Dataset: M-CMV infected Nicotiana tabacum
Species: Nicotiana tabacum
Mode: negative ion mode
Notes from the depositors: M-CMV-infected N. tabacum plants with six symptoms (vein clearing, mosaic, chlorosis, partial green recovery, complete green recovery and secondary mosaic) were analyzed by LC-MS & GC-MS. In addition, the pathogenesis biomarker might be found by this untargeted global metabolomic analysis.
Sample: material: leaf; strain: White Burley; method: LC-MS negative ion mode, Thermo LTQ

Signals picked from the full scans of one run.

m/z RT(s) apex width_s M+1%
406.2 137 8.0e2 4 -
371.1 137 7.4e2 9 -
407.3 137 2.6e3 2 30
390.2 137 1.5e3 2 -
270.1 137 1.4e3 2 -
429.1 137 1.3e3 5 -
315.0 137 9.0e2 9 -
277.1 137 7.7e2 9 -
372.2 137 6.9e2 5 -
591.9 138 2.0e3 1 -
192.2 138 1.5e3 9 -
218.0 138 9.1e2 2 -
317.4 138 8.6e2 7 -
513.2 138 8.0e2 6 -
337.2 138 2.9e3 2 21
336.2 138 2.8e3 2 -
385.1 138 2.2e3 3 -
268.0 138 1.5e3 2 -
321.3 138 1.3e3 3 -
386.3 138 1.2e3 3 -
244.3 138 9.0e2 3 -
330.3 138 8.6e2 3 -
196.0 138 7.5e2 10 -
402.3 138 7.0e2 4 -
335.2 138 7.0e2 7 -
86.0 138 7.0e2 7 -
398.6 139 7.1e2 6 -
496.4 139 6.7e2 3 -
455.3 139 1.4e3 2 -
343.1 139 9.8e2 3 -
111.1 140 2.7e3 14 -
393.2 140 1.9e3 2 24
360.8 140 1.1e3 5 -
88.1 140 4.5e3 54 -
411.0 140 8.1e2 4 -
629.5 140 8.0e2 3 -
265.1 141 2.8e3 2 28
784.3 141 2.6e3 2 -
417.3 141 2.1e3 3 41
236.1 141 1.2e3 6 -
